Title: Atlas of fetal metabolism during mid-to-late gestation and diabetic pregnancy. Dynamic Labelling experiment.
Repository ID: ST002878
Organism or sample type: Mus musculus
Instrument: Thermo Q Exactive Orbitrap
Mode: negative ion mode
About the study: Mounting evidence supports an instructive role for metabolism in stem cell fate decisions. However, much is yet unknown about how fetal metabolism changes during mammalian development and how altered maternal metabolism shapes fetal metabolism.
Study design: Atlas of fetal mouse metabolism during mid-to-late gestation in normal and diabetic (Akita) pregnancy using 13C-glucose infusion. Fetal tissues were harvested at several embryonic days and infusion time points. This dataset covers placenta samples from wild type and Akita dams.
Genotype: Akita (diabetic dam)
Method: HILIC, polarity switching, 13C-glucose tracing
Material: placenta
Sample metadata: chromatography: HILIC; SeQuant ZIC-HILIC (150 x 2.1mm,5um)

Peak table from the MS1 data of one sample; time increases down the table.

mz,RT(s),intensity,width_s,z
414.7637,325,8.0e4,27,-
496.7090,325,4.8e4,20,-
360.7955,325,4.4e4,30,-
278.8506,325,4.3e4,33,-
254.9319,325,3.7e4,14,-
536.7009,325,2.7e4,23,-
320.8419,325,2.6e4,33,-
416.7614,325,2.5e4,27,-
125.9582,325,2.5e4,23,-
341.8185,325,2.3e4,27,-
203.9068,325,2.2e4,27,-
482.7330,325,2.1e4,27,-
498.7071,325,2.0e4,23,-
538.6977,325,1.5e4,23,-
552.6753,325,1.4e4,17,-
463.7563,325,1.4e4,20,-
174.1120,325,1.3e4,20,-
287.8507,325,1.3e4,23,-
158.9486,325,1.1e4,20,-
128.0700,328,1.9e5,17,-
292.8263,328,1.5e5,23,-
150.0404,328,1.1e5,17,-
103.0021,328,7.7e4,24,-
133.0125,328,5.9e4,27,-
163.0231,328,5.8e4,20,-
258.1811,328,5.3e4,20,-
143.0445,328,4.4e4,20,-
277.0850,328,4.0e4,24,-
294.8253,328,3.2e4,20,-
114.0181,328,3.2e4,126,-
301.8264,328,3.1e4,24,-
430.7373,328,3.0e4,20,-
376.7690,328,2.5e4,20,-
270.8473,328,1.5e4,23,-
338.8137,328,1.1e4,17,-
174.0392,332,1.3e5,23,-
258.0137,332,9.1e4,13,-
273.9877,332,8.7e4,13,-
355.9327,332,6.3e4,13,-
214.1069,332,6.2e4,20,-
339.9586,332,5.2e4,13,-
160.0598,332,4.3e4,13,-
348.0852,332,3.7e4,17,-
141.9785,332,3.6e4,23,-
233.0763,332,3.6e4,17,-
269.0533,332,3.2e4,17,-
286.1872,332,3.2e4,20,-
432.7298,332,2.9e4,10,-
290.0868,332,2.7e4,55,-
334.8107,332,2.3e4,30,-
240.8561,332,1.4e4,14,-
163.0384,335,1.4e5,17,-
164.0370,335,1.1e5,13,-
256.0580,335,1.0e5,23,-
119.0486,335,7.2e4,13,-
342.1175,335,6.3e4,17,-
278.8442,335,4.6e4,17,-
194.0667,335,4.0e4,20,-
258.0551,335,3.8e4,30,-
304.0325,335,2.7e4,13,-
107.0487,335,2.5e4,39,-
417.1778,335,2.5e4,20,-
268.1038,335,2.3e4,13,-
280.8418,335,2.1e4,30,-
204.9754,338,2.0e5,13,-
187.1072,338,1.2e5,20,-
189.0014,338,7.2e4,13,-
191.0544,338,6.3e4,13,-
245.1128,338,5.9e4,33,-
211.0821,338,4.5e4,20,-
166.0117,338,3.6e4,13,-
232.0925,338,3.5e4,43,-
124.9864,338,2.9e4,33,-
135.0331,338,2.9e4,16,-
196.8985,338,2.3e4,20,-
177.0389,338,2.3e4,13,-
167.0109,338,2.1e4,30,-
152.9942,338,1.7e4,23,-
133.0503,338,1.5e4,43,-
75.0072,342,1.5e5,16,-
196.0634,342,1.5e5,13,-
168.0167,342,1.1e5,10,-
208.9610,342,8.4e4,10,-
124.0136,342,7.8e4,10,-
172.9841,342,7.5e4,16,-
98.9653,342,6.6e4,13,-
230.8387,342,6.1e4,16,-
197.0205,342,6.1e4,13,-
156.9059,342,5.6e4,16,-
248.9559,342,5.2e4,13,-
74.9604,342,4.8e4,16,-
306.7675,342,3.8e4,13,-
258.0737,342,3.7e4,16,-
136.8900,342,3.1e4,13,-
228.0077,342,2.3e4,13,-
224.0113,342,2.2e4,13,-
121.0503,342,2.2e4,56,-
158.9030,342,2.2e4,13,-
76.9574,342,1.9e4,13,-
308.7657,342,1.8e4,13,-
201.1229,342,1.5e4,13,-
92.0239,342,1.2e4,27,-
96.9682,345,1.9e5,16,-
172.8799,345,1.9e5,20,-
96.9205,345,1.2e5,13,-
136.9210,345,1.2e5,23,-
248.0527,345,1.1e5,16,-
212.8725,345,1.0e5,23,-
102.0181,345,9.0e4,103,-
246.8128,345,8.1e4,13,-
174.8772,345,7.8e4,16,-
132.8662,345,6.8e4,23,-
115.9471,345,6.4e4,13,-
239.9855,345,5.4e4,16,-
322.7422,345,4.7e4,13,-
232.8360,345,4.6e4,13,-
320.7451,345,3.8e4,13,-
173.0803,345,3.5e4,20,-
161.0074,345,2.0e4,20,-
115.0511,345,1.4e4,26,-
107.0428,345,1.3e4,50,-
234.8333,345,1.2e4,13,-
118.0031,345,1.1e4,52,-
187.9870,348,1.7e5,10,-
228.8465,348,1.7e5,20,-
312.7898,348,1.4e5,13,-
296.8156,348,8.7e4,23,-
131.0446,348,5.7e4,20,-
350.7844,348,5.3e4,27,-
366.7581,348,4.8e4,23,-
132.0650,348,2.6e4,20,-
470.2233,348,1.5e4,20,-
214.0108,352,1.6e5,16,-
282.9977,352,1.5e5,16,-
320.0387,352,1.1e5,16,-
191.0658,352,9.6e4,16,-
78.9653,352,2.2e4,143,-
260.8784,355,1.6e5,19,-
342.8237,355,1.4e5,16,-
360.7955,355,1.4e5,19,-
496.7090,355,1.4e5,13,-
512.6826,355,1.3e5,13,-
200.9403,355,1.1e5,23,-
432.7356,355,9.1e4,16,-
398.7898,355,8.2e4,16,-
416.7620,355,7.8e4,13,-
222.0192,355,7.3e4,78,-
341.8187,355,6.9e4,19,-
498.7069,355,6.6e4,13,-
203.9068,355,5.3e4,25,-
178.9324,355,4.5e4,19,-
144.0650,355,4.2e4,23,-
287.8508,355,4.0e4,16,-
270.8474,355,3.9e4,19,-
359.7906,355,3.8e4,19,-
198.9904,355,3.7e4,13,-
138.0180,355,3.4e4,152,-
238.8963,355,2.6e4,13,-
164.9533,355,2.6e4,243,-
138.9690,355,2.4e4,13,-
256.8686,355,2.0e4,13,-
184.9278,355,2.0e4,13,-
211.0475,358,1.7e5,13,-
320.8419,358,8.6e4,19,-
194.9065,358,8.0e4,25,-
474.7273,358,7.6e4,22,-
303.8246,358,7.5e4,25,-
514.6808,358,7.1e4,13,-
436.7715,358,7.1e4,16,-
236.8473,358,5.3e4,22,-
116.9536,358,3.8e4,35,-
193.0702,358,3.6e4,16,-
303.9652,358,3.4e4,13,-
202.0818,358,3.3e4,13,-
438.7695,358,3.3e4,13,-
378.7675,358,3.2e4,13,-
134.0343,358,3.1e4,143,-
296.8223,358,3.1e4,22,-
174.9225,358,2.9e4,23,-
239.8614,358,2.9e4,13,-
256.0483,358,2.6e4,16,-
401.7821,358,2.4e4,13,-
137.0342,358,2.1e4,16,-
94.9759,358,1.9e4,136,-
242.0325,361,1.8e5,13,-
141.0653,361,1.2e5,19,-
236.8700,361,4.2e4,16,-
258.0275,361,4.1e4,16,-
236.8723,361,4.1e4,16,-
96.9875,361,3.5e4,29,-
234.0606,361,2.9e4,13,-
262.8764,361,2.3e4,19,-
96.9832,361,2.3e4,143,-
286.1226,364,1.6e5,15,-
330.0592,364,9.0e4,16,-
514.7579,364,8.8e4,22,-
161.0551,364,7.6e4,13,-
318.0579,364,7.0e4,13,-
162.0665,364,6.3e4,13,-
209.0288,364,6.2e4,30,-
